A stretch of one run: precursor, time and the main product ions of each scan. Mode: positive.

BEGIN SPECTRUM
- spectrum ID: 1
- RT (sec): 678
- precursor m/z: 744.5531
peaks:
- 195.0029/33
- 384.3300/184
- 386.3418/256
- 401.3550/135
- 403.3673/90
- 603.5346/149
- 667.6120/999
- 685.5879/36
- 685.6287/216
- 744.5432/34
END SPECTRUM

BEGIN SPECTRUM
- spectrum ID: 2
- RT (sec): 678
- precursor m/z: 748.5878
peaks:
- 384.3262/94
- 385.3335/168
- 386.3346/136
- 401.3524/90
- 402.3538/115
- 403.3627/125
- 666.5962/96
- 667.6014/999
- 685.6123/195
- 703.6180/419
END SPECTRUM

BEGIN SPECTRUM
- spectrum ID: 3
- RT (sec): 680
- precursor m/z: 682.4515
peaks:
- 100.1128/39
- 364.3596/41
- 365.3624/52
- 381.3837/195
- 382.3877/249
- 619.6108/22
- 637.6111/20
- 645.6219/25
- 646.6306/999
- 664.6387/260
END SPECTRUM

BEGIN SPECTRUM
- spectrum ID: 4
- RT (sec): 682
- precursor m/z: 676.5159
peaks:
- 150.0778/308
- 579.5718/15
- 641.5712/59
- 641.5978/23
- 659.4655/36
- 659.6122/36
- 676.5175/999
END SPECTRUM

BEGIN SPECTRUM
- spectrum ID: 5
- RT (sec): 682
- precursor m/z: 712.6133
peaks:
- 407.3739/178
- 523.4607/252
- 648.6240/224
- 667.6789/597
- 676.5798/573
- 694.5782/290
- 694.6007/377
- 694.6404/576
- 695.6255/174
- 712.6042/999
END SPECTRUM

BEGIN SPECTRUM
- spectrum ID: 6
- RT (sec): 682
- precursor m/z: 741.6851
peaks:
- 381.3785/88
- 382.3744/82
- 382.4014/61
- 442.4207/106
- 646.6337/845
- 663.6384/58
- 664.6353/166
- 682.6043/73
- 682.6530/999
- 723.6659/310
END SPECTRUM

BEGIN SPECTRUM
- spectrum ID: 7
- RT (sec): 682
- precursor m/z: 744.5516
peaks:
- 384.3279/208
- 386.3412/272
- 401.3549/153
- 403.3700/83
- 603.5334/71
- 663.5696/32
- 667.6133/999
- 685.6210/357
- 699.6188/31
- 744.5539/31
END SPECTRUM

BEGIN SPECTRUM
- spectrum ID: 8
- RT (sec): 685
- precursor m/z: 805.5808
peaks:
- 283.0192/83
- 314.2755/22
- 357.2996/18
- 385.3296/36
- 385.3560/18
- 386.3228/24
- 523.3199/28
- 667.5941/32
- 720.6303/46
- 805.5784/999
END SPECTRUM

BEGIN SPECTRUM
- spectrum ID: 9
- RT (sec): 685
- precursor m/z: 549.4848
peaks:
- 85.1040/29
- 95.0868/31
- 102.1323/120
- 174.1266/42
- 549.4835/999
END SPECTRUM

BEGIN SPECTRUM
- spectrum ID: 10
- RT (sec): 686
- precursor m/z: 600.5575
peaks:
- 264.2687/165
- 282.2805/203
- 300.2905/129
- 309.2826/35
- 383.3429/29
- 546.5286/58
- 564.5334/94
- 564.5544/24
- 582.5464/999
- 600.5497/709
END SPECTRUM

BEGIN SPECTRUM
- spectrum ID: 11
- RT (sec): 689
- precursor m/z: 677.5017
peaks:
- 110.0366/25
- 136.0616/35
- 151.0623/999
- 360.3203/21
- 598.5914/27
- 677.5023/903
END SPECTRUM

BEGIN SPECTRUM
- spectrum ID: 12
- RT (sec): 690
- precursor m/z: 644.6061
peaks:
- 241.2111/241
- 344.2905/576
- 358.2954/224
- 372.3312/285
- 537.4636/291
- 537.4762/171
- 565.4552/263
- 626.4889/148
- 627.5812/999
- 644.6047/187
END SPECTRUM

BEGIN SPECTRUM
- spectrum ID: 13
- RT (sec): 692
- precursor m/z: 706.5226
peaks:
- 152.0582/716
- 404.3737/496
- 534.5334/571
- 551.5602/470
- 565.5153/413
- 668.6158/414
- 670.6166/518
- 671.6238/571
- 689.3113/999
- 689.6259/421
END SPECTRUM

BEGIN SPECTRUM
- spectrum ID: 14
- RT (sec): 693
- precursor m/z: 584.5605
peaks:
- 265.2599/125
- 282.2729/202
- 311.2564/300
- 313.2751/703
- 327.2852/187
- 409.3616/227
- 548.5302/126
- 549.4854/652
- 566.5555/999
- 584.5525/801
END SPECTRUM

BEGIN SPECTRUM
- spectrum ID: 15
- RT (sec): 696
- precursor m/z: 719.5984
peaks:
- 355.2990/20
- 356.3041/21
- 384.3263/182
- 385.3301/246
- 401.3520/132
- 402.3555/223
- 665.5999/26
- 666.6013/999
- 684.6119/224
- 702.6210/515
END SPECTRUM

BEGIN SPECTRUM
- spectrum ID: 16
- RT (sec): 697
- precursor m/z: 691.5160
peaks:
- 110.0370/30
- 151.0617/999
- 691.5093/688
END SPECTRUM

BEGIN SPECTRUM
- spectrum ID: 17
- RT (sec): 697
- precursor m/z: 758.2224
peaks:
- 147.0664/81
- 221.0855/110
- 281.0522/528
- 341.0188/251
- 355.0701/143
- 415.0377/151
- 429.0883/204
- 503.1070/302
- 723.5967/166
- 758.2217/999
END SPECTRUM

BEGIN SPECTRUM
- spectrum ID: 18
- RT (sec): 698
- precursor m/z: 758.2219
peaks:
- 147.0656/74
- 207.0332/52
- 221.0846/105
- 281.0515/526
- 341.0175/248
- 355.0694/131
- 415.0367/143
- 429.0869/218
- 503.1047/268
- 758.2200/999
END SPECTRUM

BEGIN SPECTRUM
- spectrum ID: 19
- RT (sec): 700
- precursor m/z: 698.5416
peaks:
- 260.2413/247
- 261.2202/279
- 416.4062/352
- 509.4920/693
- 618.5391/544
- 619.5203/999
- 630.5382/385
- 662.6254/592
- 680.6100/698
- 698.5338/304
END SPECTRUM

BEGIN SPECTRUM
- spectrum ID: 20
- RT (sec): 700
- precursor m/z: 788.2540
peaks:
- 327.2896/746
- 339.2945/633
- 591.5284/999
- 591.5482/446
- 665.5995/315
- 701.6287/384
- 703.6400/648
- 729.6149/433
- 729.6598/248
- 788.2623/257
END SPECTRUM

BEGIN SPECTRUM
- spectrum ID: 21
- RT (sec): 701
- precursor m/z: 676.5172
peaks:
- 358.2910/138
- 358.3003/230
- 359.2969/277
- 360.3089/138
- 395.1876/97
- 641.5716/585
- 641.5990/308
- 641.6241/62
- 658.5147/593
- 659.6172/999
END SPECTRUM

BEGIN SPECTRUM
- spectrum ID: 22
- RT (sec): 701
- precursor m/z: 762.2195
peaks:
- 283.0536/160
- 385.3356/141
- 401.3582/147
- 402.3515/180
- 666.6037/154
- 667.5983/999
- 685.6216/309
- 703.6320/360
- 745.3707/327
- 762.2241/710
END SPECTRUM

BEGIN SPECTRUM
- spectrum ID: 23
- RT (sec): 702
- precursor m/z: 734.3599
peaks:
- 355.2968/210
- 384.3277/999
- 401.3545/338
- 417.3691/188
- 579.5233/130
- 579.5427/166
- 665.5898/466
- 681.5829/170
- 717.3230/247
- 717.6147/195
END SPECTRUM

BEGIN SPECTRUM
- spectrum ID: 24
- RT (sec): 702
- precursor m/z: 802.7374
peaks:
- 102.1279/933
- 384.3212/225
- 385.3275/225
- 665.5784/198
- 667.6008/989
- 683.6199/250
- 685.6230/351
- 701.6352/406
- 703.6339/863
- 802.7288/999
END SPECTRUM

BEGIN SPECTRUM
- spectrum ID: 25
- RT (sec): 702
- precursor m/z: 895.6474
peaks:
- 116.9683/45
- 195.0358/999
- 401.3635/37
- 665.5883/798
- 683.5840/97
- 683.6122/73
- 683.6680/97
- 701.6076/658
- 701.6394/37
- 895.6499/760
END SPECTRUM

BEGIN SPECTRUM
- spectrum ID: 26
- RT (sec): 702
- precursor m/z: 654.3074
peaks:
- 105.0697/47
- 107.0484/101
- 121.0657/44
- 133.0640/64
- 145.0653/64
- 163.0748/112
- 201.0911/49
- 321.1436/51
- 325.1471/55
- 654.3018/999
END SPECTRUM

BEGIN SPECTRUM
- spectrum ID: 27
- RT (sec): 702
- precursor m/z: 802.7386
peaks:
- 102.1282/533
- 381.3945/202
- 384.3337/173
- 647.6705/225
- 666.6230/381
- 667.6011/305
- 703.6171/274
- 703.6476/273
- 785.5925/165
- 802.7438/999
END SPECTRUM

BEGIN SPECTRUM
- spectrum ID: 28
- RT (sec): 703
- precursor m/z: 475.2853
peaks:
- 100.1143/819
- 149.0230/999
- 163.0820/523
- 332.2957/560
END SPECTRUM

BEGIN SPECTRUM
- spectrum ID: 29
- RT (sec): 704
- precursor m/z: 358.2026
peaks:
- 46.0686/999
- 80.0522/700
- 87.0449/46
- 191.1111/102
- 341.0959/722
END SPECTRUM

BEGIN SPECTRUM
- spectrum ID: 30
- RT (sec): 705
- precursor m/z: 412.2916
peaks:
- 74.0986/37
- 83.0829/233
- 87.0415/119
- 100.1125/999
- 117.0891/138
END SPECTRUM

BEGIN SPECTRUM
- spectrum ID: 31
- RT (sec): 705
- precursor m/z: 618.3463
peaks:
- 111.0449/123
- 129.0541/148
- 201.1038/147
- 334.2370/545
- 401.2265/312
- 600.4185/191
- 600.4590/382
- 601.3239/127
- 601.3394/191
- 618.3541/999
END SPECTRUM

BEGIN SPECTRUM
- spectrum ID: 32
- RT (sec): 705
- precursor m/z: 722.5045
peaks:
- 71.0876/236
- 133.0863/202
- 387.3624/184
- 403.3756/422
- 495.2711/312
- 551.3232/439
- 663.4695/331
- 669.6268/121
- 705.6171/248
- 722.5145/999
END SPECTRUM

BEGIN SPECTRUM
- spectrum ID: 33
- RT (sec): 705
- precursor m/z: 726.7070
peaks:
- 364.3645/114
- 381.3791/335
- 645.5939/177
- 645.6313/771
- 663.6357/294
- 667.5964/67
- 667.6343/109
- 667.6685/104
- 681.6438/999
- 723.6122/78
END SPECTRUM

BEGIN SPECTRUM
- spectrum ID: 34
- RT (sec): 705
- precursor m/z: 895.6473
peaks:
- 116.9669/86
- 195.0359/999
- 381.3825/97
- 384.3279/127
- 645.6384/87
- 665.5993/467
- 683.5936/140
- 701.6052/508
- 701.6671/126
- 895.6351/927
END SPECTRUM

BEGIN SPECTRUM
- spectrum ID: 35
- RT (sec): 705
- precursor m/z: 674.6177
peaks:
- 358.3084/374
- 375.3313/151
- 384.3231/337
- 401.3470/147
- 639.5764/999
- 657.5665/72
- 657.5826/223
- 657.6095/181
- 663.5674/467
- 663.5946/226
END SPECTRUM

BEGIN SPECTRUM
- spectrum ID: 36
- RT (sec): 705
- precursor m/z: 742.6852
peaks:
- 102.1305/191
- 401.3484/268
- 647.6525/454
- 665.5850/403
- 665.6414/288
- 682.6522/350
- 683.5823/175
- 683.6560/817
- 697.6780/236
- 742.6863/999
END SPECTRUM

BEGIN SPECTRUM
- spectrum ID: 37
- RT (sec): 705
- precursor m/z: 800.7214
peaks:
- 100.1119/45
- 384.3059/44
- 384.3282/238
- 401.3532/269
- 665.5986/999
- 683.5730/50
- 683.6098/126
- 701.6138/597
- 737.6640/52
- 800.7266/421
END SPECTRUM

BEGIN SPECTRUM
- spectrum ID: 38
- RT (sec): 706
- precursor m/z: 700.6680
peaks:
- 358.3121/256
- 375.3344/122
- 384.3268/426
- 386.3420/320
- 401.3526/322
- 403.3712/129
- 641.5946/686
- 665.5960/999
- 683.6170/247
- 700.6698/522
END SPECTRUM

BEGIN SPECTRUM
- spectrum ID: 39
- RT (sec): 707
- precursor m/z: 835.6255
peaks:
- 116.9688/118
- 134.9786/22
- 195.0359/999
- 357.0662/23
- 575.5114/50
- 595.3571/29
- 664.5829/26
- 667.6150/49
- 723.6097/67
- 835.6265/632
END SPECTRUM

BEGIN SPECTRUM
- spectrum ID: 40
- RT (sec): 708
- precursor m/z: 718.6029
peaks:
- 355.2977/41
- 367.2993/21
- 384.3251/418
- 401.3524/324
- 665.5949/999
- 683.6056/218
- 701.6165/480
END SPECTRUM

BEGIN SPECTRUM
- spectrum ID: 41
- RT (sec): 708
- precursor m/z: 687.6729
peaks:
- 358.3163/172
- 359.3157/248
- 385.3340/132
- 386.3404/453
- 387.3437/709
- 403.3624/266
- 404.3674/235
- 642.5981/982
- 669.6177/999
- 670.6309/483
END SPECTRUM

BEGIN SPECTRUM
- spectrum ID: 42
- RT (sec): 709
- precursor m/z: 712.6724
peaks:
- 384.3244/493
- 386.3367/470
- 401.3470/260
- 403.3582/57
- 403.3722/98
- 645.6465/103
- 649.6365/187
- 653.6296/62
- 667.5940/999
- 712.6685/185
END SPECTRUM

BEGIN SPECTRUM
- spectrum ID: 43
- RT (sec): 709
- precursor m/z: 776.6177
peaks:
- 75.0993/72
- 327.2938/652
- 358.3120/197
- 382.3878/81
- 384.3223/204
- 579.5296/999
- 646.6483/176
- 665.5859/107
- 717.6149/335
- 727.6025/37
END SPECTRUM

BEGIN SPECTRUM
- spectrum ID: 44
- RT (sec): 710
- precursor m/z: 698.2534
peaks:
- 221.0852/544
- 281.0532/220
- 295.1020/342
- 369.1251/427
- 509.4944/999
- 618.5310/403
- 618.5629/212
- 662.6315/198
- 680.6077/327
- 698.2582/316
END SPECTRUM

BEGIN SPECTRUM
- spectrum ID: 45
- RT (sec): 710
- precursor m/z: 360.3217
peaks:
- 94.0671/352
- 100.1088/50
- 276.2329/999
- 318.2811/469
- 360.3269/286
END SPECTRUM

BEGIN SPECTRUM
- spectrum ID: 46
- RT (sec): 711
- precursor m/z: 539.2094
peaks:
- 147.0666/87
- 281.0584/62
- 282.0510/188
- 283.0489/251
- 284.0489/225
- 327.9720/101
- 506.1015/63
- 506.1330/119
- 522.1302/156
- 539.2098/999
END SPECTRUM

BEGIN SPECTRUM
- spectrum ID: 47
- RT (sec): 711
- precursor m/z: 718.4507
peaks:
- 355.3008/42
- 367.2994/21
- 384.3263/409
- 401.3538/340
- 506.4521/51
- 638.4980/26
- 665.5973/999
- 683.6083/232
- 701.6179/485
END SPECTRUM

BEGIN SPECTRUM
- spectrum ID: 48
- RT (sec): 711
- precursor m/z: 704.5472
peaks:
- 164.0932/151
- 385.3278/41
- 386.3340/49
- 387.3410/29
- 388.3504/23
- 403.3612/32
- 668.6060/113
- 669.6171/164
- 687.6238/54
- 704.5437/999
END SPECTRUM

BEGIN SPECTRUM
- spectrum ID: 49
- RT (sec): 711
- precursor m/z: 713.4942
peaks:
- 384.3264/277
- 386.3495/166
- 401.3545/254
- 414.3745/310
- 466.4623/999
- 484.4700/478
- 668.6164/589
- 695.6427/913
- 704.5508/180
- 704.6423/509
END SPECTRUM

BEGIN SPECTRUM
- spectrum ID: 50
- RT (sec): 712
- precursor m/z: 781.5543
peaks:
- 195.0363/62
- 335.1179/66
- 390.2482/56
- 395.1808/100
- 646.6246/282
- 664.6401/161
- 664.6721/99
- 681.6413/68
- 682.6523/400
- 723.5941/999
END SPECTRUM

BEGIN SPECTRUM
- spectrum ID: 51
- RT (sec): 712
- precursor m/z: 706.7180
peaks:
- 164.0911/280
- 165.0969/156
- 366.3560/88
- 381.3807/109
- 647.5840/134
- 647.6471/999
- 671.6304/179
- 689.5599/207
- 689.6055/241
- 689.6389/129
END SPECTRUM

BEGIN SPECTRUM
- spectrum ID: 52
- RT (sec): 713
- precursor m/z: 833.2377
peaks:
- 221.0887/113
- 281.0538/127
- 282.0541/178
- 283.0143/102
- 341.0234/112
- 355.0768/999
- 356.0693/157
- 356.0818/114
- 607.4427/149
- 833.2369/612
END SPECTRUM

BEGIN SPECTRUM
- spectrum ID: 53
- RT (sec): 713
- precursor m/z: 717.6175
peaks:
- 384.3326/215
- 401.3562/398
- 632.5538/224
- 640.5916/303
- 663.5925/203
- 665.5849/538
- 665.6167/239
- 681.5793/277
- 701.6204/999
- 717.6078/239
END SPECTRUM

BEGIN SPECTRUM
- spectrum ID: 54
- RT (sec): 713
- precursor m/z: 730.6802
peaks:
- 105.0705/25
- 384.3277/185
- 386.3414/316
- 401.3496/185
- 403.3639/126
- 667.6117/999
- 685.6181/341
- 694.6140/32
- 695.6383/71
- 730.6802/164
END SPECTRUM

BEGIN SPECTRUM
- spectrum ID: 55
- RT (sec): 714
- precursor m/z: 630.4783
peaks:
- 89.0620/180
- 117.0905/92
- 133.0930/98
- 163.0795/54
- 358.3329/322
- 613.4711/999
END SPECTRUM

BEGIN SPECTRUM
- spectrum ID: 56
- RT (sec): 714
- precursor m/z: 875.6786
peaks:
- 195.0353/143
- 364.3565/26
- 381.4033/107
- 645.6014/35
- 645.6230/468
- 645.6487/122
- 663.6373/597
- 681.6502/999
- 875.6912/770
END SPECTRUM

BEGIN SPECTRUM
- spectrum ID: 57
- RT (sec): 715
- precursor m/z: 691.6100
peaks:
- 130.1205/20
- 691.6047/999
END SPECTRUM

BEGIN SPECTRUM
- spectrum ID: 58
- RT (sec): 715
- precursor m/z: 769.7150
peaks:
- 384.3258/153
- 401.3571/521
- 470.4348/254
- 487.4641/431
- 691.5786/205
- 710.6500/139
- 751.6850/999
- 751.7189/642
- 752.7106/143
- 769.7162/650
END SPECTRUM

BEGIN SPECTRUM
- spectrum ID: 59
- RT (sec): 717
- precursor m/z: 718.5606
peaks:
- 355.2985/53
- 384.3263/415
- 401.3524/336
- 665.5967/999
- 683.6074/217
- 701.6184/489
- 718.5591/52
END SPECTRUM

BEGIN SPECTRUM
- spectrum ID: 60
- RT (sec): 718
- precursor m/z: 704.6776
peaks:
- 384.3285/101
- 385.3294/208
- 386.3332/286
- 387.3418/244
- 388.3505/149
- 402.3561/177
- 403.3618/201
- 668.6049/753
- 669.6192/999
- 687.6287/316
END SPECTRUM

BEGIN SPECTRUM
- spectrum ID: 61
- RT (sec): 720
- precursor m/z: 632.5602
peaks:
- 46.0710/9
- 587.5425/53
- 587.5643/26
- 615.4210/54
- 632.5586/999
END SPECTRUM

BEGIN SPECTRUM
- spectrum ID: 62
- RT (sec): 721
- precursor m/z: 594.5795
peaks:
- 214.2451/62
- 256.2605/119
- 320.3352/257
- 338.3455/108
- 576.5549/999
- 576.5844/423
END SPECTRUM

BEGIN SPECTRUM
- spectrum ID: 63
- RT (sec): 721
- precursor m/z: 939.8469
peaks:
- 358.3114/161
- 375.3398/164
- 384.3264/156
- 401.3364/26
- 401.3530/152
- 639.5786/999
- 639.6334/56
- 921.7737/34
- 921.8337/169
- 939.8431/817
END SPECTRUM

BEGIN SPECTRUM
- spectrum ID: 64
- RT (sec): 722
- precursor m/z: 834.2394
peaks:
- 207.0327/173
- 281.0555/296
- 282.0479/166
- 283.0190/95
- 328.9645/102
- 355.0728/532
- 356.0763/426
- 357.0665/440
- 429.0828/117
- 834.2448/999
END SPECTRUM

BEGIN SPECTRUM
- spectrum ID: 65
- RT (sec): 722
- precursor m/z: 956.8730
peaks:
- 358.3096/98
- 375.3340/95
- 384.3273/74
- 401.3492/101
- 639.5780/759
- 921.8341/71
- 921.8726/51
- 939.8451/999
END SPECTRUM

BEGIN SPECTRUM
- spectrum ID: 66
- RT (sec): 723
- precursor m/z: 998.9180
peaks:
- 358.3189/236
- 375.3330/132
- 384.3298/210
- 401.3583/211
- 639.5838/999
- 665.5949/68
- 665.6172/113
- 921.8372/100
- 939.8560/770
- 998.9274/319
END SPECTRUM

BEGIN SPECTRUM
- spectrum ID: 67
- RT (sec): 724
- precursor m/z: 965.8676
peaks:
- 384.3280/288
- 401.3523/262
- 646.6345/345
- 647.6370/439
- 664.6445/95
- 665.5945/999
- 920.8812/132
- 920.9208/112
- 947.8584/198
- 947.8915/142
END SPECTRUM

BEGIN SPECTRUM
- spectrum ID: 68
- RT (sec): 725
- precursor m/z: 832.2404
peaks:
- 147.0643/45
- 221.0843/148
- 266.9951/41
- 281.0516/245
- 341.0169/119
- 355.0691/736
- 415.0375/63
- 429.0854/107
- 503.1088/70
- 832.2327/999
END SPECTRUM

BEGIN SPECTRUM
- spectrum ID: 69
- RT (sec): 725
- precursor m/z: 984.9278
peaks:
- 401.3479/200
- 402.3587/165
- 639.5671/174
- 665.6008/604
- 666.5954/999
- 684.6022/206
- 939.8781/211
- 961.8510/207
- 966.8400/207
- 967.8861/389
END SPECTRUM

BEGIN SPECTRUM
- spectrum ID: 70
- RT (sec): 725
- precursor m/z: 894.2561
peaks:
- 80.0508/999
- 616.5692/170
- 724.5882/225
- 724.6180/225
- 809.5989/86
- 809.6532/22
- 894.2681/91
END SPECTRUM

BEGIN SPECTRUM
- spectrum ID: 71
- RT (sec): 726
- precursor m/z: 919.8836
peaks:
- 355.3680/70
- 381.3812/45
- 619.6080/999
- 645.6333/30
- 901.8643/126
- 919.8760/989
END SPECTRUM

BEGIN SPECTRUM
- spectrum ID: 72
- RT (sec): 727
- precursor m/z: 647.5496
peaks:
- 339.2410/72
- 360.3243/508
- 364.3474/27
- 366.3702/31
- 381.3842/123
- 383.3958/112
- 402.3723/333
- 444.4177/698
- 588.5532/78
- 647.5554/999
END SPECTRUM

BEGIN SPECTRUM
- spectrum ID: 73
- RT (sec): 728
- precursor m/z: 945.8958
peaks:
- 364.3611/66
- 381.3694/51
- 381.3878/59
- 645.6165/342
- 645.6406/682
- 927.8688/238
- 945.9001/999
END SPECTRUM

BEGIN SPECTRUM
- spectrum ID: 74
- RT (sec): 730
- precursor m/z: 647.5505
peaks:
- 339.2505/63
- 360.3275/398
- 366.3673/86
- 381.2947/70
- 381.3805/123
- 383.3983/137
- 402.3686/357
- 444.4164/719
- 630.4332/81
- 647.5447/999
END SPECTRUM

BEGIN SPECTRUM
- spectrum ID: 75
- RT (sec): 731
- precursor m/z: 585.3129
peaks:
- 107.0524/33
- 116.9648/78
- 195.0353/999
- 302.2534/28
- 367.1421/31
END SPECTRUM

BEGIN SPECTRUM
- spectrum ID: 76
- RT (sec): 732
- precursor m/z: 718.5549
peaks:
- 355.2996/54
- 367.3009/20
- 384.3260/420
- 401.3516/344
- 665.5956/999
- 683.6050/231
- 701.6164/470
- 718.5608/55
END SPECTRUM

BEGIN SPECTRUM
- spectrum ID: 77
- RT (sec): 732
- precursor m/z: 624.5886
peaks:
- 272.2576/33
- 334.3471/132
- 352.3557/143
- 557.2308/40
- 588.5687/41
- 606.4412/21
- 606.5750/999
- 607.5875/44
- 624.5879/269
END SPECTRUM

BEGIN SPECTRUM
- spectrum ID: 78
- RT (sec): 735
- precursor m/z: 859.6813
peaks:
- 158.1561/120
- 159.1545/85
- 195.0355/304
- 647.6448/999
- 665.6508/408
- 665.6825/132
- 677.5878/72
- 723.5793/133
- 723.6021/101
- 859.6820/538
END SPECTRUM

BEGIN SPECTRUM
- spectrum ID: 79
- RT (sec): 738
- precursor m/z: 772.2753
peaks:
- 147.0631/237
- 207.0304/254
- 221.0844/676
- 281.0536/381
- 295.1075/553
- 369.1232/449
- 384.3265/334
- 401.3614/240
- 695.6473/999
- 772.2704/403
END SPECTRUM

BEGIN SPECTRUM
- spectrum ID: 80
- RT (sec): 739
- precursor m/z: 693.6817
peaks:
- 100.1088/76
- 364.3814/58
- 381.3840/356
- 411.4353/103
- 564.5112/360
- 609.3333/200
- 648.5445/77
- 648.6488/77
- 675.6655/999
- 693.6738/453
END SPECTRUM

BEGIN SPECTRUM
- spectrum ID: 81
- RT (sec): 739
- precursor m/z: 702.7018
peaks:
- 384.3274/324
- 385.3304/291
- 386.3432/218
- 401.3532/193
- 402.3562/228
- 403.3695/95
- 666.6005/999
- 667.6135/506
- 684.6118/210
- 685.6223/186
END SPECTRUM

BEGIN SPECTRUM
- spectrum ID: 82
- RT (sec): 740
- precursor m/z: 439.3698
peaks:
- 80.0510/555
- 91.0560/178
- 107.0502/515
- 133.0656/500
- 134.0644/360
- 163.0733/789
- 164.0795/159
- 181.0869/251
- 318.2873/999
- 354.1376/586
END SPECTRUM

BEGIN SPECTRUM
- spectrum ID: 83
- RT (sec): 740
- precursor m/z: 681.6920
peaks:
- 100.1124/40
- 364.3580/104
- 381.3833/361
- 645.6281/999
- 646.6282/36
- 663.6395/261
END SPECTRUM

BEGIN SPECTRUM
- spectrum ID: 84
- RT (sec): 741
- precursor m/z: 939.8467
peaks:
- 384.3261/241
- 401.3508/302
- 639.5784/81
- 665.5338/62
- 665.5962/961
- 665.6542/124
- 683.6134/115
- 921.8334/140
- 921.8620/55
- 939.8450/999
END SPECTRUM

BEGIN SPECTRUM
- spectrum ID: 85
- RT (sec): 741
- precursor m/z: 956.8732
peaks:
- 384.3321/202
- 401.3537/237
- 639.5995/141
- 665.5989/999
- 683.6024/102
- 683.6299/42
- 921.8422/78
- 939.8231/453
- 939.8631/648
- 940.8460/46
END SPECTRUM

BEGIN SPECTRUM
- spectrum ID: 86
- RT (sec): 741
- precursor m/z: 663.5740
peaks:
- 109.0977/52
- 263.2585/20
- 315.1331/89
- 381.3831/306
- 607.3622/123
- 627.6168/125
- 645.5977/239
- 645.6343/999
END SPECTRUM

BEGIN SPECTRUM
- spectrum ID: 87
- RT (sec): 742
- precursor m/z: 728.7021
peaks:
- 105.0703/43
- 384.3291/49
- 386.3404/917
- 401.3498/28
- 403.3683/355
- 647.6364/64
- 669.6275/999
- 683.6592/63
- 693.6186/23
- 728.6968/648
END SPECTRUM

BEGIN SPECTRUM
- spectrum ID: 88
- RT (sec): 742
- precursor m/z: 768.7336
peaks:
- 100.1135/135
- 122.0933/25
- 386.3411/828
- 403.3731/273
- 403.3864/50
- 647.6332/42
- 669.5813/136
- 669.6261/480
- 669.6744/72
- 768.7269/999
END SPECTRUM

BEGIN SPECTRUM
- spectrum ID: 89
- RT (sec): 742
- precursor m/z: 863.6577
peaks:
- 116.9684/85
- 152.9868/30
- 178.1620/43
- 195.0361/999
- 386.3366/43
- 723.5936/44
- 863.6585/602
END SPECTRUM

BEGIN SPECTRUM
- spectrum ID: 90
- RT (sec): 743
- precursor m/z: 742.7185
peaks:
- 74.0979/243
- 386.3470/140
- 401.3488/66
- 647.6461/144
- 665.5882/115
- 669.6236/107
- 683.6356/67
- 691.5635/99
- 691.6141/999
- 742.7207/443
END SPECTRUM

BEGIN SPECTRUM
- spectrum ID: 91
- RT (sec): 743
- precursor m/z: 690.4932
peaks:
- 216.1262/146
- 387.3423/562
- 388.3264/147
- 388.3564/465
- 389.3560/343
- 390.3527/245
- 673.4427/193
- 673.4754/387
- 673.6228/999
- 690.5023/653
END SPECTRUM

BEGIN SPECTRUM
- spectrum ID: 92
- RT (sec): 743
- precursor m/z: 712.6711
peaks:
- 386.3491/562
- 401.3496/465
- 403.3645/373
- 645.6235/275
- 649.6406/315
- 667.6008/440
- 667.6516/420
- 695.6230/510
- 695.6509/999
- 695.6913/245
END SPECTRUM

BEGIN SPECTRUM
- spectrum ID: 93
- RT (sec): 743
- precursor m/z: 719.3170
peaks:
- 356.3027/28
- 384.3266/203
- 385.3298/245
- 401.3529/126
- 402.3568/198
- 665.5969/65
- 666.6018/999
- 684.6096/207
- 702.6197/514
- 719.3234/53
END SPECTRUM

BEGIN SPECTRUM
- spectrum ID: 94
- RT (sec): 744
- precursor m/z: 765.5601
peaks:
- 386.3411/999
- 403.3677/142
- 576.5117/340
- 648.6466/558
- 666.6569/166
- 666.6905/133
- 669.6483/150
- 707.6044/463
- 708.6183/137
- 765.5587/214
END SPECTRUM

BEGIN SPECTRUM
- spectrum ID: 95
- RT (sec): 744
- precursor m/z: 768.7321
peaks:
- 83.0859/28
- 100.1136/139
- 105.0711/26
- 386.3408/339
- 403.3704/161
- 509.4822/60
- 669.6272/686
- 670.6288/25
- 673.6727/50
- 768.7271/999
END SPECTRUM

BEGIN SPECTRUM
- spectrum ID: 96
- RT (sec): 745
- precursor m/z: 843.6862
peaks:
- 116.9705/59
- 195.0376/356
- 366.3858/149
- 383.3997/260
- 649.6299/70
- 649.6687/999
- 708.6141/426
- 708.6463/378
- 723.5859/148
- 723.6175/111
END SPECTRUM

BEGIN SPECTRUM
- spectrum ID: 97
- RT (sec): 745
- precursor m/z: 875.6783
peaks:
- 116.9696/50
- 195.0378/363
- 364.3578/89
- 381.3855/136
- 645.6060/251
- 645.6441/500
- 663.6430/477
- 663.6696/60
- 681.6510/999
END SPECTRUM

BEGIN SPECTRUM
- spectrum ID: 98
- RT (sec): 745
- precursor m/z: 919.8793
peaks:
- 100.1138/20
- 364.3592/38
- 381.3830/159
- 619.6108/89
- 645.6262/965
- 663.6378/170
- 901.8218/26
- 901.8656/150
- 919.8787/999
END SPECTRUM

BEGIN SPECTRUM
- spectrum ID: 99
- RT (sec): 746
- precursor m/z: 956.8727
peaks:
- 384.3269/197
- 401.3537/184
- 639.5833/125
- 665.5908/630
- 665.6182/223
- 683.6085/65
- 723.5936/66
- 921.8147/96
- 939.8445/999
- 939.9067/65
END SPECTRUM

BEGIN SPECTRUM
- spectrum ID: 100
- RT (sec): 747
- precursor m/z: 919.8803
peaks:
- 364.3572/38
- 381.3850/122
- 619.6077/62
- 645.6280/790
- 663.6377/121
- 663.6725/30
- 901.8699/101
- 919.8716/999
END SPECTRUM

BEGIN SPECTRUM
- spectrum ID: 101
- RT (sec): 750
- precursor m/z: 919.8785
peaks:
- 364.3537/33
- 381.3860/84
- 383.3940/42
- 619.6007/104
- 619.6450/43
- 645.6305/654
- 663.6270/189
- 901.8228/43
- 901.8704/125
- 919.8883/999
END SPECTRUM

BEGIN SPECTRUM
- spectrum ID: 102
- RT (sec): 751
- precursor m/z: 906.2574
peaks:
- 147.0655/30
- 207.0312/39
- 221.0839/118
- 281.0507/155
- 295.1042/41
- 341.0180/211
- 355.0682/362
- 429.0883/477
- 503.1065/35
- 906.2589/999
END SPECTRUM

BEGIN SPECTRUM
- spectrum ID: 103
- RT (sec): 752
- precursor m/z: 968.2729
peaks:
- 80.0511/999
- 341.0098/199
- 384.3222/112
- 386.3456/106
- 401.3578/204
- 665.5908/229
- 666.5942/197
- 667.6004/139
- 667.6251/254
- 668.6223/263
END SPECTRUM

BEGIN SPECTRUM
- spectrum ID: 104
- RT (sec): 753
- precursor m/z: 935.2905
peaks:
- 46.0679/42
- 111.0451/19
- 563.0781/84
- 707.5860/164
- 867.6786/130
- 917.6901/107
- 918.4454/133
- 935.2947/999
END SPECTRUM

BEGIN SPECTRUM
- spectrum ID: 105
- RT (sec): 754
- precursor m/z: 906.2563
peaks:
- 207.0318/44
- 221.0845/109
- 267.0002/35
- 281.0499/119
- 295.1025/29
- 341.0176/183
- 355.0691/329
- 429.0885/431
- 503.1069/33
- 906.2574/999
END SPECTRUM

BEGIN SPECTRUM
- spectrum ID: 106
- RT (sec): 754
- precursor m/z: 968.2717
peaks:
- 80.0510/573
- 384.3287/230
- 385.3387/112
- 386.3404/207
- 401.3500/269
- 403.3654/114
- 666.5985/160
- 667.6119/999
- 668.6187/988
- 950.8703/149
END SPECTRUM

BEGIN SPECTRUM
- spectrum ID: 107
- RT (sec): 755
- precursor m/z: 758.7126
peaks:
- 74.0962/138
- 281.0501/147
- 384.3243/999
- 401.3516/447
- 414.3679/297
- 663.5707/226
- 665.6011/414
- 665.6328/264
- 695.6512/308
- 758.7228/681
END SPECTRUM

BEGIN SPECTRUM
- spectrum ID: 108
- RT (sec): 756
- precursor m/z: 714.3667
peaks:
- 105.0739/161
- 145.0693/117
- 163.0722/199
- 177.0910/97
- 358.3191/137
- 386.3362/806
- 403.3655/424
- 669.6332/999
- 669.6706/125
- 697.6581/224
END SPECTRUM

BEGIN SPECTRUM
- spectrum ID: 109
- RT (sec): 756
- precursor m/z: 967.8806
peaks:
- 384.3250/67
- 386.3444/132
- 401.3536/149
- 403.3698/137
- 667.6126/999
- 949.8592/116
- 949.9023/54
- 967.8798/647
END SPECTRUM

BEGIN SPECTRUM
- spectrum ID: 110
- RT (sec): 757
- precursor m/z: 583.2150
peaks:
- 147.0804/75
- 195.0366/385
- 282.2732/121
- 371.0524/99
- 395.1653/72
- 413.1918/383
- 413.2663/125
- 498.1913/556
- 515.2000/280
- 583.2125/999
END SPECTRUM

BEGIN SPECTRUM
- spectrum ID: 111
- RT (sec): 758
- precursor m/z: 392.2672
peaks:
- 80.0492/466
- 87.0439/890
- 106.0740/346
- 107.0485/309
- 133.0638/544
- 134.0677/504
- 149.0225/999
- 150.0253/275
- 173.0796/229
- 306.2384/218
END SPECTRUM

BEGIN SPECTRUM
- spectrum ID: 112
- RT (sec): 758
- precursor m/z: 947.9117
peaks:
- 364.3659/24
- 366.3750/30
- 381.3860/88
- 383.3880/34
- 383.4089/96
- 645.6165/87
- 647.6465/845
- 648.6398/30
- 929.8869/191
- 947.9109/999
END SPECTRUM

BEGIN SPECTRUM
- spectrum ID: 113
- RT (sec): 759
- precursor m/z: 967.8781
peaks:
- 384.3256/118
- 386.3404/176
- 401.3502/147
- 403.3684/137
- 667.6113/999
- 949.8655/173
- 967.8791/842
END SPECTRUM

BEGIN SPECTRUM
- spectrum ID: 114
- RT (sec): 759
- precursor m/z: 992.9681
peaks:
- 364.3523/23
- 381.3783/21
- 383.4015/24
- 645.6247/32
- 647.6400/720
- 691.6141/24
- 726.5971/28
- 929.9097/88
- 947.9113/999
END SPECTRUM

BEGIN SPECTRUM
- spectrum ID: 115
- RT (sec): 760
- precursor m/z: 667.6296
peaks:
- 100.1135/69
- 105.0694/76
- 366.3648/66
- 383.3925/172
- 384.3257/227
- 385.4003/82
- 386.3416/246
- 401.3528/107
- 403.3695/138
- 649.6482/999
END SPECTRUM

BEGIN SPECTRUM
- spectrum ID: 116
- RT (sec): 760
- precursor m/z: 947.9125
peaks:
- 364.3594/16
- 381.3876/44
- 383.3999/34
- 645.6407/15
- 647.6444/763
- 648.6342/15
- 929.8883/150
- 944.9079/20
- 947.9081/999
END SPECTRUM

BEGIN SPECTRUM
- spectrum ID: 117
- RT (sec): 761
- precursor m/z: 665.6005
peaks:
- 100.1131/64
- 364.3601/63
- 366.3750/61
- 381.3839/240
- 383.4006/219
- 384.3264/49
- 401.3546/22
- 647.6449/999
END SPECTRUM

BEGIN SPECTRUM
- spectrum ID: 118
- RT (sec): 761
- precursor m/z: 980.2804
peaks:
- 100.1178/106
- 221.0838/79
- 355.0643/200
- 381.3733/291
- 381.3867/125
- 429.0912/209
- 503.1027/143
- 645.6565/108
- 647.6343/433
- 980.2708/999
END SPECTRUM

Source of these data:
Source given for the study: unidentified soil organisms
Mass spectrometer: TripleTOF 5600
Study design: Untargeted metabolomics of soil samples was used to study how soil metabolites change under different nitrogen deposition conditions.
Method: positive mode, TripleTOF 5600
Material: soil
Study: Nitrogen deposition soil samples
Tags: untargeted soil metabolomics
Accession: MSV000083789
